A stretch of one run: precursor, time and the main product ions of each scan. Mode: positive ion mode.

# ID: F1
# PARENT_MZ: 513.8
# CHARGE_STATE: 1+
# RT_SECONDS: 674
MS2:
95.2  43.68
119.2  56.35
121.2  62.99
123.2  67.48
133.2  48.54
133.2  46.83
145.2  49.61
151.2  67.33
163.2  54.74
163.3  52.64
189.3  53.56
191.3  47.22
193.3  47.27
217.3  48.54
270.5  100.00
415.6  51.56
447.7  39.16
465.7  87.74
465.7  34.42
466.7  43.19
479.7  37.30
483.7  38.92
497.7  75.05
497.8  50.00
END

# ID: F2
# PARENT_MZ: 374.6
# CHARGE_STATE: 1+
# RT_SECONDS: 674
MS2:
125.2  4.00
173.5  4.96
247.4  10.31
265.4  6.06
275.4  100.00
276.4  18.47
293.5  16.50
307.5  43.77
308.5  8.02
325.5  6.40
339.6  6.15
END

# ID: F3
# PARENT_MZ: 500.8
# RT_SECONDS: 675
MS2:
81.2  13.53
93.2  11.68
95.2  16.74
107.2  13.29
115.2  9.72
119.2  12.25
121.2  15.09
123.2  20.12
135.3  13.01
153.2  14.60
163.3  12.50
173.5  40.80
221.3  15.01
257.4  32.86
270.5  33.76
285.4  13.05
433.7  11.04
451.6  19.18
451.7  13.99
459.7  14.04
459.7  9.89
469.7  16.56
483.7  25.02
483.8  14.95
500.7  22.12
500.8  12.18
500.9  100.00
END

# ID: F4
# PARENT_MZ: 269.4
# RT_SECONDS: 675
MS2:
57.1  14.32
95.2  12.07
107.2  10.66
109.2  27.49
135.2  11.67
137.2  11.35
139.2  15.20
149.3  16.86
151.3  14.42
167.3  28.27
191.3  11.61
193.4  11.00
195.3  100.00
237.4  17.53
255.4  8.98
269.4  19.35
END

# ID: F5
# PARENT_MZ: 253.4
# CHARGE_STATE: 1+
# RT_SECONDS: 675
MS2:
57.1  42.26
81.2  24.06
93.2  22.08
95.1  17.38
95.2  23.79
107.2  15.28
119.2  25.10
133.2  23.39
135.3  28.81
175.3  31.69
189.4  17.31
193.3  16.47
221.4  31.54
225.4  52.54
235.4  37.84
253.4  100.00
END

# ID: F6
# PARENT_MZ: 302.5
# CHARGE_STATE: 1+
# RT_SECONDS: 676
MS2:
57.1  7.55
95.2  4.90
135.3  8.37
189.4  6.20
225.4  32.30
235.4  12.43
253.4  100.00
254.4  5.29
256.4  6.65
END

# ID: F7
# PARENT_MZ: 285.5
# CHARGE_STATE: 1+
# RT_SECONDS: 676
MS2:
57.1  16.25
81.2  10.55
93.2  9.32
95.1  9.60
95.2  14.05
109.2  10.60
121.2  8.98
133.2  10.42
135.3  11.49
189.4  16.85
195.3  24.66
217.4  9.60
225.4  26.29
235.4  54.93
253.4  100.00
269.4  25.17
END

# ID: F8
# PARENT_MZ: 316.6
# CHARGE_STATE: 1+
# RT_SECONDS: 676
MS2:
69.1  26.29
81.2  22.55
83.2  20.19
95.2  24.28
109.2  43.12
111.2  66.75
121.2  23.75
125.2  27.22
129.2  21.13
189.3  17.87
203.4  100.00
221.4  24.88
249.4  23.99
267.5  41.41
316.5  20.97
316.6  29.44
END

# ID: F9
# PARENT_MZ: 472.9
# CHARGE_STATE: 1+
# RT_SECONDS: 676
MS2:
88.2  13.12
95.2  4.14
109.2  3.33
121.2  4.01
123.2  4.09
125.2  3.52
137.2  3.02
149.2  2.81
173.5  9.87
229.4  44.53
230.4  5.86
270.5  48.46
271.6  8.22
395.6  2.82
405.6  3.18
423.6  3.94
441.7  3.45
441.7  2.27
455.7  5.26
455.7  2.45
472.7  4.36
472.7  2.38
472.8  2.11
472.9  100.00
END

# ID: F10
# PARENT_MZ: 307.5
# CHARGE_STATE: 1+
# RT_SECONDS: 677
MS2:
81.2  9.70
93.2  8.75
95.2  9.19
107.2  11.91
109.2  12.54
123.2  8.64
133.2  8.89
146.8  4.83
191.3  13.83
229.4  10.93
247.4  23.99
257.4  13.49
261.4  9.42
275.4  72.02
289.5  15.27
307.5  100.00
307.5  13.05
END

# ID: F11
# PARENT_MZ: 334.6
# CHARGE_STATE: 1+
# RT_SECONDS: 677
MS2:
69.1  57.08
83.2  40.75
111.2  79.74
125.2  17.38
129.2  100.00
143.2  68.02
143.2  22.85
157.2  34.38
165.2  30.81
166.2  22.97
175.3  93.31
189.3  67.14
193.3  21.13
257.4  13.29
293.5  17.57
303.5  15.04
END

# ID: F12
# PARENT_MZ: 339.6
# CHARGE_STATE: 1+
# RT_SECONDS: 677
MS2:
81.2  27.81
93.2  24.60
119.2  29.27
121.2  34.57
123.2  45.14
131.2  30.79
133.2  22.71
211.4  27.81
229.4  22.84
257.4  54.88
275.4  100.00
289.5  79.83
305.5  22.74
307.5  69.29
339.5  26.46
339.5  37.79
END

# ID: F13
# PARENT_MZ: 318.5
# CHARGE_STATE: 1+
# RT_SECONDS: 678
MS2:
95.2  4.34
167.3  12.68
168.3  24.87
202.3  4.39
210.4  6.56
220.4  6.54
238.4  18.52
255.4  20.59
256.4  100.00
257.4  5.42
270.4  27.56
279.4  9.13
END

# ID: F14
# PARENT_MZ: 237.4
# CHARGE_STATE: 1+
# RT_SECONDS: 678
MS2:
55.1  20.97
67.1  16.65
79.1  24.10
81.2  25.17
83.1  29.54
95.2  40.75
97.2  42.80
107.2  29.79
113.2  15.39
123.2  7.79
125.2  62.11
127.1  6.99
143.2  20.45
167.3  48.85
173.1  12.60
177.3  17.82
201.3  34.28
209.4  16.13
219.4  34.20
237.4  100.00
END

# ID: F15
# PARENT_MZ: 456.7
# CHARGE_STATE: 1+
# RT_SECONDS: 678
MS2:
93.2  21.96
95.2  24.93
109.2  29.32
121.2  27.22
123.2  22.12
161.3  24.28
181.3  24.52
270.5  41.82
315.5  23.86
329.5  22.85
347.5  24.83
357.5  22.41
375.6  45.51
389.6  24.29
407.6  55.47
421.6  27.83
421.7  16.35
456.7  15.08
456.9  100.00
END

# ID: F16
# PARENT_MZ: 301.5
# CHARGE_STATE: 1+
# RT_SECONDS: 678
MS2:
95.2  8.04
97.2  8.65
107.2  8.06
113.2  6.54
149.3  7.28
167.3  48.44
173.3  6.23
191.3  6.14
201.3  8.21
209.4  11.62
219.4  11.01
237.4  27.22
253.4  11.44
255.4  100.00
256.4  7.18
301.6  13.45
END

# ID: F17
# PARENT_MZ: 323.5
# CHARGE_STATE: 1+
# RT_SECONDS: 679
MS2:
93.2  3.59
95.2  4.02
109.2  4.08
109.2  3.93
119.2  4.64
121.2  4.61
123.2  3.73
137.2  4.00
173.5  4.80
263.5  3.77
273.5  6.84
291.4  4.76
291.5  13.60
305.5  6.82
323.5  100.00
323.5  6.12
END

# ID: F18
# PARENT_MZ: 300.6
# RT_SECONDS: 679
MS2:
57.1  8.34
58.1  16.59
95.2  10.52
97.2  6.74
104.2  23.23
107.2  7.49
149.3  8.53
167.3  49.78
173.3  7.45
201.3  9.97
209.4  11.34
219.4  12.95
237.4  45.80
255.4  83.11
300.6  100.00
300.7  15.50
END

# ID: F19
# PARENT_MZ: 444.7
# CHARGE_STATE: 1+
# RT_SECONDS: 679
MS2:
95.2  22.90
102.2  29.35
109.2  21.73
133.2  21.04
162.2  33.94
173.5  22.01
214.4  27.05
317.5  23.47
327.5  25.66
345.5  100.00
346.6  23.34
359.6  20.73
377.6  71.73
395.6  23.12
395.6  27.83
409.7  22.68
413.6  24.71
444.7  16.91
END

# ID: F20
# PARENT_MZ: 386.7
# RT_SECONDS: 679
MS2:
81.2  7.73
93.2  6.90
95.2  8.58
99.1  100.00
107.2  11.52
109.2  8.31
121.2  8.81
133.2  7.08
143.2  24.35
149.2  6.84
173.5  9.04
270.5  14.92
327.5  7.04
337.5  11.05
369.6  6.97
386.6  7.91
386.7  58.01
386.7  29.22
END

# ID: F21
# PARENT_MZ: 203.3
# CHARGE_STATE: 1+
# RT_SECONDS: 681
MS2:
55.1  5.66
79.1  7.48
81.2  33.98
83.1  25.34
119.2  7.68
121.2  13.29
133.2  4.66
135.2  3.79
145.2  3.67
147.2  14.55
157.3  4.25
161.3  18.13
170.3  6.08
175.3  3.35
185.3  4.63
203.3  100.00
END

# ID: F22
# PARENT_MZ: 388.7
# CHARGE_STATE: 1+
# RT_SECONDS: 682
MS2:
95.2  13.83
111.2  11.25
115.2  9.72
121.2  26.44
225.4  12.59
243.4  29.39
261.4  100.00
262.4  14.65
271.4  16.37
275.5  20.69
289.5  65.09
290.5  13.55
293.5  12.87
307.5  67.19
308.5  13.46
321.5  59.47
339.6  36.45
END

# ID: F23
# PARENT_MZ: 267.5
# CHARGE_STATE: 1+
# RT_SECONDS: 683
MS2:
69.1  10.04
81.2  20.34
93.2  14.62
95.2  30.96
107.2  14.28
119.2  12.12
121.2  13.20
133.2  16.81
135.3  9.51
137.2  23.17
146.8  4.05
146.9  4.12
147.3  12.88
189.4  14.49
235.4  27.81
239.4  16.06
249.4  11.57
267.5  100.00
END

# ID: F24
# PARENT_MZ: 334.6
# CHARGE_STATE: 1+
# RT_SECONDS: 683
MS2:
69.1  28.83
111.2  35.45
115.2  100.00
125.2  23.88
129.2  48.32
133.2  31.52
143.2  29.15
147.3  22.88
161.2  20.84
179.3  21.69
193.3  44.04
211.3  22.46
225.4  25.24
285.5  27.93
293.5  27.29
303.5  52.15
END

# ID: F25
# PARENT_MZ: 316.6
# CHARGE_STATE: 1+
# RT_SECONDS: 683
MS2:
81.2  7.07
95.2  7.35
107.2  8.76
109.2  8.28
111.2  6.63
121.2  6.23
135.3  5.66
147.3  6.85
173.5  6.12
203.4  15.12
239.4  11.38
257.4  5.86
267.5  100.00
268.5  8.36
285.4  6.10
316.6  10.39
END

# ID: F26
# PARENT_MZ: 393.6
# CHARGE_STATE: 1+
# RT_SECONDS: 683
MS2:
73.1  5.86
81.2  6.29
95.2  5.39
119.2  4.57
123.2  4.81
229.4  10.59
285.4  5.65
299.5  5.28
315.5  4.55
317.5  5.25
343.5  5.47
345.5  11.69
353.5  5.28
359.5  5.27
377.6  5.79
393.6  100.00
393.7  6.26
END

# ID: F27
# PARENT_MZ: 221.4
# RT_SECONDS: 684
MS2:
81.2  30.96
91.1  37.16
93.2  54.93
95.2  23.11
105.2  33.98
107.0  5.12
112.1  8.97
119.2  93.36
120.2  24.85
121.2  21.41
123.2  26.83
131.9  5.54
133.2  29.88
151.0  5.57
153.1  9.67
161.3  22.30
173.5  60.60
175.3  62.26
185.3  23.06
203.3  45.04
215.0  5.75
215.8  5.52
221.4  100.00
END

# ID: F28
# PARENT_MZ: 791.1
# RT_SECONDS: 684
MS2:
97.2  7.84
118.8  8.24
125.2  9.05
131.2  7.79
135.2  10.14
135.4  7.68
144.2  9.37
146.3  8.56
153.1  9.15
173.5  21.12
173.5  100.00
200.7  9.58
207.3  9.62
223.4  9.19
233.7  9.33
324.9  10.40
366.5  11.24
368.6  12.72
377.7  9.21
384.3  10.03
414.3  10.19
431.1  11.27
505.0  10.16
506.6  10.25
529.2  9.72
665.6  12.07
774.1  11.28
791.2  11.11
END

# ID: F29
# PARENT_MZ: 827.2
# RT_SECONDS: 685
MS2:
91.5  5.42
93.2  6.02
95.1  8.70
98.1  5.51
103.8  5.55
112.5  6.40
114.5  6.94
121.2  7.78
123.2  6.95
125.9  8.14
129.4  7.29
139.2  8.44
148.1  7.61
149.1  7.98
163.3  9.89
165.3  9.66
173.5  100.00
173.6  26.37
201.7  8.23
203.2  9.09
256.4  9.14
267.1  9.80
437.5  9.85
471.2  9.91
827.2  14.38
END

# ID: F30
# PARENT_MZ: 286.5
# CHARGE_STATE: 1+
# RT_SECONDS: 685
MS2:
67.1  5.33
69.1  8.34
81.2  7.55
83.2  5.25
93.2  4.29
95.2  13.45
97.2  4.83
109.2  10.89
121.2  9.01
135.3  9.42
152.3  4.73
191.4  12.73
208.4  13.54
209.4  7.54
254.5  100.00
255.5  4.50
END

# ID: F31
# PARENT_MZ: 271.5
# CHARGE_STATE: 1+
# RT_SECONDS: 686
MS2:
67.1  7.35
81.2  10.76
83.2  8.33
93.2  11.52
95.2  19.52
109.2  13.55
119.2  21.48
123.2  9.66
133.2  11.44
137.2  13.07
175.3  43.95
185.3  11.45
193.4  23.69
203.3  15.45
221.4  26.93
257.4  100.00
END

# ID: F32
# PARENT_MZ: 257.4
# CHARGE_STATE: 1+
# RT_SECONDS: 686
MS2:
55.1  3.85
69.1  15.04
81.2  21.89
93.2  20.42
95.2  36.84
109.2  27.25
119.2  44.73
123.2  19.71
133.2  19.69
137.2  22.40
175.3  79.25
185.3  21.20
193.4  42.72
203.3  24.60
221.4  40.06
239.4  35.50
257.4  100.00
END

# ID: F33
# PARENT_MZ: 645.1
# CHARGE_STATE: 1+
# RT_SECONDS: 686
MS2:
87.1  6.76
145.2  100.00
146.2  6.21
173.5  12.10
173.5  4.05
203.3  4.32
645.1  8.04
END

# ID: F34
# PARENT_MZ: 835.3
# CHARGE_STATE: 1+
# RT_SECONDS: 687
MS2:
91.1  15.01
95.2  6.24
97.1  11.10
127.2  11.32
145.2  26.54
156.1  4.71
162.2  5.18
162.5  5.73
163.2  31.86
163.2  5.55
171.1  4.38
173.5  13.89
173.5  64.16
216.7  6.72
239.5  20.14
240.5  9.07
257.5  7.47
313.6  100.00
314.6  34.50
325.4  8.14
331.6  77.15
332.6  36.11
382.0  6.04
390.7  5.53
493.6  5.98
END

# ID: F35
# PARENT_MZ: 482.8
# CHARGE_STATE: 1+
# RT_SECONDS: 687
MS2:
89.1  27.25
104.2  40.67
107.2  21.25
109.2  21.80
109.2  19.92
163.2  19.56
173.5  67.33
184.3  100.00
225.3  42.70
281.4  35.60
283.5  30.37
341.5  19.60
373.6  19.84
401.6  32.28
415.6  25.59
429.7  17.05
433.6  23.65
433.7  51.12
434.7  23.91
441.7  16.37
442.7  15.80
447.7  29.86
447.7  22.29
448.7  16.72
465.7  22.79
482.7  15.27
482.7  19.23
482.8  40.89
END

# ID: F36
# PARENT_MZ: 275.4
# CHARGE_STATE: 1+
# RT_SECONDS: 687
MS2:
81.2  11.39
105.2  10.89
109.1  8.22
109.2  12.89
111.2  13.37
123.2  33.06
135.2  4.92
137.2  41.77
139.2  43.85
149.2  14.89
171.3  39.06
173.5  17.03
175.3  11.60
193.3  13.38
199.3  38.70
217.3  100.00
217.4  15.99
245.4  42.19
245.4  26.00
249.4  17.52
END

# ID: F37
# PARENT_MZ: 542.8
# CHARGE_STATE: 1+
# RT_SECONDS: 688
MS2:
89.1  15.15
95.2  22.77
107.2  13.15
109.2  17.46
123.2  19.02
133.2  19.98
133.2  22.64
151.2  14.33
170.3  41.38
173.5  50.15
191.3  14.39
233.3  12.78
255.4  16.27
270.5  48.78
327.5  21.01
378.6  19.63
475.7  10.04
501.7  15.61
502.7  10.33
525.8  12.31
542.8  26.22
542.8  26.03
542.9  17.04
543.0  100.00
END

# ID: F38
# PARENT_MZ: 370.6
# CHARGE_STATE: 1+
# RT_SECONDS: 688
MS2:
83.2  62.30
95.2  23.33
109.2  20.85
111.2  17.58
117.2  21.23
143.2  100.00
173.5  17.65
187.3  17.22
261.4  40.28
289.5  27.42
303.5  18.37
321.5  93.55
321.5  22.06
322.5  18.43
328.5  33.33
370.6  59.67
END

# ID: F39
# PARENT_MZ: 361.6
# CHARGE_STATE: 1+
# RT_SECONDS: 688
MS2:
81.2  23.57
95.2  21.70
107.2  16.72
153.3  18.25
157.3  28.37
173.5  23.44
185.3  19.17
241.4  17.00
269.4  24.17
283.4  22.03
287.4  17.22
294.5  16.71
301.5  22.09
325.7  9.31
329.5  37.48
361.6  100.00
361.6  50.34
361.7  11.25
END

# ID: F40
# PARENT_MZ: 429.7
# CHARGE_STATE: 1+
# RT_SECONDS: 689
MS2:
81.2  28.61
109.2  41.77
137.2  28.49
167.2  26.29
169.3  24.43
212.4  34.42
213.4  50.73
289.5  27.76
299.5  78.32
331.5  94.04
361.6  33.94
363.6  81.74
379.6  26.73
381.6  31.01
393.6  25.81
411.7  72.36
429.6  33.86
429.7  100.00
429.7  76.03
429.7  18.98
END

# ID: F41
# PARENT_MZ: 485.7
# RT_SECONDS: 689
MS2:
81.2  11.57
95.2  14.83
107.2  16.59
109.2  14.70
121.2  15.42
123.2  12.15
133.2  10.21
137.2  12.59
145.2  10.22
183.3  10.14
195.3  10.13
243.4  66.46
270.5  100.00
405.6  13.26
419.6  10.38
419.7  12.57
436.7  9.97
437.6  19.07
437.7  9.48
445.7  16.03
469.7  13.83
485.7  8.01
485.7  38.09
485.7  59.52
485.8  18.02
485.9  29.39
END

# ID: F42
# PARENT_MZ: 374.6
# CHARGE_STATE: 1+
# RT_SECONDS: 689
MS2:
95.1  5.02
123.2  6.03
233.4  15.84
247.4  8.50
251.4  6.03
265.4  33.84
266.4  5.28
275.4  100.00
276.4  18.03
293.5  14.50
307.5  62.84
308.5  12.67
325.5  11.09
339.6  10.58
343.5  5.06
343.6  5.18
END

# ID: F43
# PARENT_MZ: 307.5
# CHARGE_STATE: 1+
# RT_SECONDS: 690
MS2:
81.2  11.44
95.2  14.92
121.2  11.66
121.2  12.10
123.2  11.04
145.2  11.88
147.2  13.22
229.4  14.58
231.4  11.08
233.4  23.65
247.4  34.69
275.4  100.00
279.5  14.83
289.5  11.48
307.5  61.57
307.5  10.25
END

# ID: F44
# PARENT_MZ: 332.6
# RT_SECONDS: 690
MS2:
81.2  12.14
91.1  33.06
95.2  13.02
109.2  8.27
121.2  11.54
187.3  51.03
189.4  7.42
205.4  57.32
206.4  6.56
207.4  6.95
233.4  6.34
237.4  46.73
238.4  6.62
240.5  23.50
251.4  7.09
283.5  8.28
332.7  100.00
END

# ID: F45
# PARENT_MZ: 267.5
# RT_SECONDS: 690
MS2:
57.1  20.83
81.2  28.10
93.2  20.25
95.2  35.28
109.2  21.34
115.2  6.84
119.2  24.69
121.2  18.49
133.2  26.76
137.2  18.66
147.3  16.70
151.3  18.71
189.4  30.22
207.4  20.68
235.4  84.33
239.4  24.24
267.5  100.00
END

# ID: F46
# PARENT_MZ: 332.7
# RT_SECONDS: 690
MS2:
81.2  23.32
91.1  38.33
95.2  24.89
109.2  14.38
121.2  21.74
187.3  84.67
188.3  14.37
189.4  13.12
205.4  100.00
206.4  16.60
207.4  11.73
237.4  73.14
238.4  15.49
240.5  23.08
251.4  13.67
283.5  15.72
332.7  94.73
END

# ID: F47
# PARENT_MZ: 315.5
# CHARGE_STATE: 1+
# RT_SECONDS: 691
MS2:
67.1  16.05
81.2  36.33
95.2  41.38
107.2  10.78
109.2  20.19
121.2  28.10
131.2  10.23
145.2  11.74
163.3  10.31
187.3  100.00
189.4  13.07
205.4  84.42
233.4  10.33
237.4  43.12
251.4  10.28
267.5  14.65
END

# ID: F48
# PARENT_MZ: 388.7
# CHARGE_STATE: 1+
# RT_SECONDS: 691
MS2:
121.2  4.55
261.4  16.97
279.5  28.37
280.5  4.67
289.5  40.01
290.5  9.63
293.5  10.72
303.5  4.26
307.5  100.00
308.5  19.95
321.5  21.39
322.5  4.22
339.6  12.79
347.5  17.18
353.6  5.31
357.5  4.23
END

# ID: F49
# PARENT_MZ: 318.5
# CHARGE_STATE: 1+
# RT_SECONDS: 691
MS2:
95.2  4.03
111.2  14.25
163.3  6.48
173.3  4.04
181.3  28.39
209.4  10.94
237.4  23.39
255.4  100.00
256.4  9.63
269.4  21.88
END

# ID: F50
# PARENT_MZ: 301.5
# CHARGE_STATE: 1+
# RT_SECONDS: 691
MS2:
81.2  10.66
83.1  9.12
85.1  4.28
93.2  7.86
95.2  13.05
107.2  7.35
111.2  34.23
121.2  10.22
149.3  6.47
163.3  15.08
173.3  8.75
181.3  60.11
191.3  7.74
209.4  21.56
219.4  8.73
237.4  85.99
255.4  100.00
END

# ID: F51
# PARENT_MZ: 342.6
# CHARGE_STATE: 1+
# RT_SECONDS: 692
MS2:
149.2  34.06
191.3  22.35
201.4  18.70
215.4  9.59
229.4  48.22
247.4  34.01
257.4  18.23
275.4  90.92
276.4  12.24
279.5  100.00
280.5  13.40
293.5  58.45
293.5  10.02
311.5  23.30
325.5  64.70
326.5  11.23
END

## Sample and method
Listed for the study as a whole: Synechococcus, environmental samples
Instrument: Orbitrap ID-X
Material: marine dissolved organic matter
Extract: PPL solid-phase extraction
Method: Orbitrap ID-X, positive mode, MS2
Project: DOM Interlab-LCMS 2021 - lab13
Accession: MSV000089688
